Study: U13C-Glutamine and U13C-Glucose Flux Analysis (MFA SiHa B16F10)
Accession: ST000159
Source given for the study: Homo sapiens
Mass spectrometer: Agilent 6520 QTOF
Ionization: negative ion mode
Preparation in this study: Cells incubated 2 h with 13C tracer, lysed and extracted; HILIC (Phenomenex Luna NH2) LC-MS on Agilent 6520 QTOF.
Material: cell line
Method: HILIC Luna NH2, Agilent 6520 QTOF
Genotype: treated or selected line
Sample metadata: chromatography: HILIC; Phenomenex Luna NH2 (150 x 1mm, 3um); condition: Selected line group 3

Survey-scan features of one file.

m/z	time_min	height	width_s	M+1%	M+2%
141.124	13.21	1.1e3	21	-	-
415.061	13.23	2.4e3	20	-	-
437.044	13.23	1.1e3	17	-	-
999.918	13.25	1.5e3	22	-	-
246.900	13.25	1.3e3	53	-	-
328.892	13.25	1.0e3	20	-	-
399.005	13.28	2.5e3	20	-	-
434.851	13.28	1.7e3	15	-	-
482.985	13.28	1.7e3	17	-	-
380.030	13.28	1.1e3	9	-	-
504.969	13.30	1.1e3	9	-	-
337.071	13.30	1.0e3	23	-	-
255.021	13.30	1.0e3	21	-	-
377.022	13.31	3.1e3	19	-	-
192.070	13.31	1.1e3	21	-	-
162.960	13.33	1.9e3	44	-	-
134.973	13.35	2.6e3	53	-	-
358.051	13.35	1.8e3	20	-	-
441.134	13.35	1.2e3	48	-	-
406.158	13.35	1.2e3	12	-	-
201.025	13.35	1.1e3	20	-	-
253.020	13.35	1.1e3	25	-	-
368.889	13.35	9.8e2	18	-	-
310.878	13.36	1.1e3	9	-	-
204.913	13.40	2.1e3	24	-	-
331.268	13.40	1.3e3	69	-	-
164.968	13.41	2.5e3	22	-	-
289.064	13.41	1.4e3	16	-	-
257.045	13.41	1.2e3	16	-	-
230.927	13.43	2.5e3	51	-	-
216.923	13.43	1.1e3	10	-	-
286.903	13.45	1.1e3	46	-	-
233.047	13.46	1.7e3	53	-	-
98.952	13.48	2.8e3	132	-	-
441.129	13.48	1.3e3	11	-	-
193.056	13.48	1.2e3	62	-	-
365.942	13.48	1.1e3	11	-	-
176.930	13.50	1.2e3	15	-	-
299.969	13.50	1.1e3	13	-	-
253.028	13.50	1.1e3	8	-	-
236.015	13.50	1.1e3	13	-	-
194.004	13.51	1.7e3	15	-	-
156.018	13.53	2.4e3	18	-	-
157.021	13.53	2.3e3	18	-	-
259.976	13.53	2.2e3	13	-	-
154.056	13.53	1.5e3	17	-	-
262.997	13.53	1.4e3	17	-	-
173.039	13.53	1.2e3	6	-	-
155.013	13.56	1.8e3	15	-	-
485.920	13.56	1.3e3	24	-	-
289.060	13.58	1.2e3	8	-	-
136.044	13.58	1.1e3	16	-	-
116.072	13.58	1.0e3	86	-	-
318.143	13.58	9.7e2	6	-	-
379.956	13.60	3.3e3	26	-	-
347.036	13.60	1.2e3	12	-	-
171.137	13.60	1.0e3	29	-	-
133.035	13.61	2.9e3	19	-	-
301.064	13.61	2.2e3	15	-	-
381.963	13.61	1.8e3	22	-	-
304.072	13.61	1.6e3	15	-	-
288.002	13.61	1.1e3	6	-	-
250.031	13.63	3.0e3	18	-	-
303.072	13.63	1.9e3	14	-	-
325.051	13.63	1.2e3	16	-	-
306.079	13.63	1.1e3	15	-	-
305.075	13.63	1.0e3	9	-	-
365.065	13.63	1.0e3	14	-	-
401.041	13.65	1.8e3	17	-	-
345.026	13.65	1.7e3	12	34	-
323.047	13.65	1.6e3	15	-	-
343.085	13.65	1.1e3	8	-	-
115.003	13.65	9.8e2	17	-	-
212.032	13.66	1.3e3	11	-	-
102.056	13.66	1.1e3	15	-	-
421.954	13.66	1.0e3	28	-	-
320.096	13.68	2.8e3	15	-	-
316.084	13.68	2.6e3	14	-	-
362.054	13.68	2.6e3	15	-	-
173.042	13.68	2.4e3	20	-	-
129.038	13.68	2.1e3	16	-	-
360.047	13.68	1.9e3	13	-	-
209.022	13.68	1.6e3	14	-	-
321.099	13.68	1.3e3	11	-	-
467.013	13.68	1.2e3	16	-	-
253.032	13.68	1.2e3	12	-	-
465.007	13.68	1.2e3	15	-	-
469.023	13.68	1.0e3	16	-	-
210.025	13.70	3.5e3	21	-	-
363.056	13.70	2.2e3	16	-	-
364.061	13.70	1.7e3	9	-	-
342.077	13.70	1.7e3	12	-	-
252.037	13.70	1.7e3	23	-	-
228.048	13.70	1.5e3	17	-	-
399.037	13.70	1.5e3	15	-	-
318.090	13.71	3.3e3	14	-	-
340.073	13.71	2.8e3	14	-	-
341.075	13.71	2.8e3	16	-	-
277.004	13.71	2.1e3	17	-	-
131.044	13.71	2.1e3	19	-	-
419.949	13.71	1.9e3	26	-	-
315.990	13.71	1.9e3	25	-	-
283.263	13.73	1.4e3	41	-	-
403.049	13.73	9.9e2	15	-	-
212.031	13.75	1.1e3	12	-	-
278.007	13.76	1.1e3	11	-	-
277.001	13.78	1.9e3	7	-	-
270.936	13.78	1.0e3	11	-	-
247.046	13.85	1.6e3	14	-	-
831.135	13.85	1.1e3	14	53	-
345.090	13.85	9.8e2	13	-	-
253.023	13.88	1.6e3	39	-	-
118.051	13.88	1.0e3	24	-	-
251.065	13.88	9.9e2	4	-	-
270.934	13.90	1.2e3	24	-	-
283.265	13.90	1.0e3	10	-	-
584.017	13.91	2.1e3	23	32	-
247.050	13.91	1.8e3	17	-	-
331.266	13.91	1.1e3	64	-	-
432.264	13.91	1.0e3	7	-	-
724.075	13.93	3.4e3	21	-	-
672.134	13.93	1.3e3	26	-	-
568.053	13.93	1.1e3	17	-	-
543.062	13.95	1.9e3	22	-	-
433.292	13.95	1.6e3	26	-	-
729.082	13.95	1.4e3	22	-	-
361.184	13.95	1.2e3	14	-	-
706.058	13.96	3.7e3	19	28	-
164.967	13.96	2.0e3	49	-	-
746.057	13.96	1.8e3	23	-	-
711.080	13.96	1.4e3	21	-	-
605.999	13.96	1.3e3	20	-	-
406.159	13.96	1.3e3	68	-	-
750.031	13.98	1.7e3	19	-	-
160.062	13.98	1.3e3	18	-	-
544.068	13.98	1.1e3	16	-	-
277.118	13.98	1.0e3	35	-	-
689.100	14.00	2.1e3	19	31	-
550.087	14.00	1.5e3	22	-	-
725.076	14.00	1.2e3	19	46	-
565.049	14.00	1.0e3	10	-	-
167.079	14.01	2.1e3	41	-	-
728.046	14.03	2.5e3	22	-	-
668.121	14.03	1.5e3	18	-	-
227.101	14.03	1.1e3	18	-	-
547.071	14.03	1.0e3	10	-	-
233.046	14.05	2.2e3	9	-	-
664.106	14.05	1.9e3	22	-	-
192.070	14.05	1.4e3	78	-	-
253.020	14.06	1.5e3	9	-	-
285.047	14.06	1.2e3	30	-	-
447.275	14.06	1.1e3	10	-	-
473.286	14.08	1.3e3	76	-	-
459.303	14.08	1.0e3	50	-	-
185.090	14.10	1.8e3	43	-	-
216.923	14.10	1.1e3	30	-	-
461.289	14.10	1.0e3	61	-	-
251.062	14.11	1.1e3	17	-	-
221.058	14.11	1.1e3	20	-	-
193.053	14.13	1.2e3	22	-	-
177.037	14.15	1.9e3	25	-	-
357.026	14.15	1.1e3	22	-	-
982.991	14.16	1.1e3	6	-	-
391.278	14.16	1.0e3	17	-	-
221.055	14.18	1.2e3	21	-	-
208.068	14.18	1.1e3	7	-	-
232.063	14.20	1.2e3	117	-	-
304.169	14.21	1.1e3	52	-	-
334.142	14.21	9.8e2	46	-	-
124.964	14.23	2.0e3	51	-	-
164.970	14.23	1.9e3	26	-	-
198.963	14.23	1.7e3	24	-	-
432.260	14.23	1.0e3	20	-	-
173.102	14.25	1.4e3	47	-	-
285.097	14.26	1.4e3	56	-	-
289.069	14.28	1.3e3	19	-	-
391.285	14.28	9.8e2	10	-	-
441.132	14.30	1.4e3	54	32	-
202.054	14.30	1.2e3	54	-	-
475.300	14.30	1.2e3	52	-	-
247.046	14.31	1.7e3	14	-	-
208.071	14.33	1.1e3	21	-	-
416.268	14.35	1.5e3	84	-	-
983.001	14.40	1.5e3	104	-	-
176.929	14.41	1.4e3	44	-	-
320.091	14.41	1.1e3	13	-	-
233.047	14.45	2.2e3	78	-	-
288.119	14.46	1.2e3	13	-	-
432.265	14.46	1.0e3	48	-	-
196.992	14.46	1.0e3	15	-	-
291.101	14.48	1.1e3	11	-	-
258.922	14.50	1.1e3	21	-	-
255.233	14.51	1.5e3	33	-	-
271.101	14.51	1.1e3	16	-	-
185.091	14.55	1.0e3	26	-	-
291.096	14.56	1.1e3	15	-	-
285.045	14.58	1.0e3	31	-	-
253.020	14.60	1.7e3	55	-	-
247.049	14.63	1.9e3	18	-	-
150.934	14.63	1.5e3	92	-	-
124.004	14.63	1.3e3	16	-	-
304.167	14.63	1.0e3	13	-	-
432.259	14.65	9.8e2	10	-	-
271.098	14.66	1.3e3	42	-	-
447.274	14.68	1.3e3	66	-	-
304.115	14.71	2.2e3	17	-	-
196.932	14.75	1.2e3	7	-	-
118.953	14.76	1.3e3	22	-	-
167.036	14.78	2.1e3	18	-	-
95.963	14.78	2.1e3	22	-	-
177.039	14.78	1.6e3	19	-	-
174.058	14.78	1.6e3	10	-	-
118.050	14.78	1.1e3	58	-	-
154.062	14.80	1.2e3	33	-	-
289.062	14.80	1.0e3	6	-	-
152.012	14.81	1.5e3	16	-	-
263.005	14.81	1.1e3	14	-	-
304.165	14.81	1.0e3	19	-	-
208.073	14.83	1.2e3	8	-	-
249.038	14.85	1.1e3	17	-	-
459.306	14.85	1.0e3	26	-	-
318.145	14.85	1.0e3	48	-	-
174.955	14.86	2.6e3	50	-	-
285.096	14.86	1.3e3	19	-	-
475.301	14.86	1.0e3	42	-	-
274.052	14.88	1.1e3	13	-	-
356.022	14.88	1.0e3	19	-	-
214.929	14.91	9.8e2	11	-	-
247.046	14.93	2.2e3	17	-	-
249.043	14.95	1.0e3	4	-	-
155.947	14.96	2.0e3	57	-	-
233.925	14.96	1.4e3	27	-	-
325.024	14.96	1.2e3	15	-	-
449.288	14.96	1.2e3	123	-	-
271.095	15.00	1.2e3	13	-	-
533.108	15.03	1.4e3	7	-	-
304.059	15.03	1.2e3	26	-	-
533.103	15.06	1.9e3	16	27	-
332.073	15.06	1.1e3	10	-	-
310.901	15.10	1.0e3	5	-	-
443.122	15.10	1.0e3	16	-	-
286.908	15.10	9.9e2	13	-	-
511.124	15.11	2.9e3	19	-	-
442.113	15.15	3.5e3	16	-	-
127.052	15.15	1.4e3	23	-	-
368.017	15.15	1.2e3	20	-	-
179.045	15.16	2.0e3	23	-	-
185.059	15.16	1.5e3	13	-	-
304.056	15.16	1.5e3	27	-	-
818.206	15.16	1.4e3	15	39	-
210.088	15.18	3.2e3	24	-	-
346.033	15.18	2.6e3	34	-	-
216.100	15.18	9.9e2	12	-	-
652.118	15.20	2.3e3	19	-	-
145.062	15.21	2.2e3	24	-	-
986.190	15.21	2.1e3	16	-	-
153.067	15.21	1.9e3	25	-	-
410.051	15.21	1.8e3	15	26	-
262.087	15.21	1.4e3	20	-	-
1008.172	15.21	9.8e2	18	-	-
155.082	15.23	2.4e3	23	-	-
653.116	15.23	2.3e3	21	-	-
796.226	15.23	1.9e3	18	35	31
667.187	15.23	1.7e3	17	-	-
199.072	15.23	1.6e3	12	-	-
641.210	15.23	1.4e3	14	40	-
488.027	15.23	1.2e3	17	-	-
964.206	15.25	2.1e3	15	41	39
154.030	15.25	1.9e3	8	-	-
181.061	15.25	1.7e3	23	-	-
667.192	15.25	1.6e3	11	44	-
193.057	15.25	1.1e3	37	-	-
681.103	15.25	1.1e3	21	-	-
216.097	15.25	1.0e3	21	-	-
250.078	15.25	9.8e2	44	-	-
238.081	15.26	2.1e3	26	-	-
146.043	15.26	2.0e3	57	-	-
167.044	15.26	2.0e3	23	-	-
184.109	15.26	1.7e3	22	-	-
141.066	15.26	1.6e3	21	-	-
701.086	15.26	1.4e3	26	-	-
1002.159	15.26	1.2e3	18	-	-
987.190	15.26	1.0e3	15	76	-
274.091	15.28	3.3e3	26	-	-
197.057	15.28	2.2e3	18	-	-
199.076	15.28	1.5e3	9	-	-
211.081	15.28	1.2e3	11	-	-
695.079	15.30	2.9e3	25	45	33
639.149	15.30	1.7e3	20	-	-
336.898	15.30	1.6e3	56	-	-
483.091	15.30	1.1e3	21	-	-
613.161	15.30	1.1e3	18	-	-
345.036	15.31	2.6e3	27	-	-
387.998	15.33	2.7e3	38	-	-
198.087	15.33	1.8e3	17	-	-
717.060	15.33	1.3e3	23	-	-
271.098	15.33	1.2e3	34	-	-
332.069	15.33	1.1e3	22	-	-
99.057	15.33	1.0e3	17	-	-
154.027	15.35	2.4e3	17	-	-
193.055	15.35	1.3e3	5	-	-
294.072	15.35	1.0e3	23	-	-
682.114	15.38	2.9e3	17	36	-
151.985	15.38	1.0e3	7	-	-
376.034	15.38	9.9e2	18	-	-
199.969	15.38	9.9e2	14	-	-
193.058	15.40	1.3e3	7	-	-
199.072	15.40	1.1e3	12	-	-
134.972	15.41	1.4e3	34	-	-
391.004	15.41	1.3e3	18	-	-
208.935	15.41	1.1e3	33	-	-
192.066	15.41	1.1e3	10	-	-
146.039	15.43	1.5e3	18	-	-
368.015	15.43	9.8e2	10	-	-
192.063	15.46	1.3e3	7	-	-
318.145	15.46	1.1e3	6	-	-
145.098	15.48	1.6e3	15	-	-
296.048	15.48	1.5e3	18	-	-
297.045	15.48	1.2e3	7	-	-
242.081	15.50	1.4e3	10	-	-
662.149	15.51	1.5e3	5	66	-
297.039	15.51	1.1e3	7	-	-
267.092	15.53	3.1e3	12	-	-
454.111	15.55	3.2e3	26	28	18
274.097	15.55	1.6e3	8	-	-
325.163	15.55	1.5e3	11	-	-
208.071	15.55	1.3e3	12	-	-
253.022	15.55	1.3e3	17	-	-
292.891	15.56	2.1e3	22	-	-
234.923	15.56	1.4e3	18	-	-
156.948	15.58	2.1e3	26	-	-
255.233	15.58	1.6e3	99	-	-
285.100	15.58	1.6e3	9	-	-
680.162	15.58	1.1e3	12	-	-
194.938	15.60	2.6e3	34	-	-
662.155	15.60	1.7e3	10	44	36
259.125	15.60	1.5e3	17	-	-
233.924	15.60	1.2e3	22	-	-
473.288	15.60	1.1e3	59	-	-
265.075	15.61	1.1e3	13	-	-
239.059	15.63	3.0e3	17	-	-
405.161	15.63	1.6e3	8	-	-
310.899	15.63	1.2e3	23	-	-
432.261	15.63	1.1e3	75	-	-
374.084	15.63	1.1e3	7	-	-
176.046	15.65	2.7e3	6	-	-
263.007	15.65	2.4e3	62	22	-
235.108	15.65	1.0e3	9	-	-
286.912	15.66	1.6e3	19	-	-
304.063	15.66	1.4e3	19	-	-
371.049	15.68	2.7e3	13	-	-
122.969	15.68	2.7e3	40	-	-
157.078	15.68	2.0e3	16	-	-
357.091	15.68	1.8e3	6	-	-
208.934	15.68	1.3e3	17	-	-
265.148	15.70	3.5e3	97	20	-
230.137	15.70	2.1e3	21	-	-
273.118	15.70	1.9e3	10	-	-
247.044	15.70	1.7e3	26	-	-
275.105	15.70	1.5e3	155	-	-
152.931	15.70	1.2e3	73	-	-
334.099	15.71	2.0e3	19	-	-
217.091	15.71	1.9e3	16	-	-
210.922	15.71	1.5e3	14	-	-
359.122	15.71	9.9e2	8	-	-
275.101	15.73	1.8e3	19	-	-
279.100	15.73	1.3e3	9	-	-
667.188	15.73	1.2e3	14	-	-
585.033	15.73	1.2e3	13	-	-
577.052	15.73	1.2e3	22	-	-
450.172	15.75	1.8e3	13	31	-
145.063	15.75	1.4e3	10	-	-
161.046	15.76	3.4e3	16	-	-
544.126	15.76	2.6e3	13	-	-
219.068	15.76	1.7e3	10	-	-
562.135	15.76	1.5e3	16	43	-
146.044	15.76	1.4e3	6	-	-
436.158	15.76	1.2e3	8	-	-
191.059	15.76	1.0e3	14	-	-
187.083	15.78	1.9e3	6	-	-
177.039	15.78	1.4e3	11	-	-
130.054	15.78	1.3e3	5	-	-
283.263	15.78	1.2e3	46	-	-
163.052	15.78	1.1e3	14	-	-
242.085	15.78	1.0e3	10	-	-
539.093	15.80	3.4e3	26	34	-
302.102	15.80	2.1e3	7	-	-
566.106	15.80	1.9e3	12	29	-
561.074	15.80	1.7e3	25	-	-
144.069	15.80	1.4e3	12	-	-
555.064	15.80	1.1e3	25	-	-
157.120	15.80	1.0e3	14	-	-
131.033	15.81	9.9e2	19	-	-
208.031	15.83	3.1e3	13	-	-
318.073	15.83	1.6e3	7	-	-
350.034	15.83	1.5e3	24	-	-
269.976	15.83	1.5e3	9	-	-
68.052	15.83	1.0e3	16	-	-
70.058	15.85	1.8e3	15	-	-
328.990	15.85	1.5e3	16	-	-
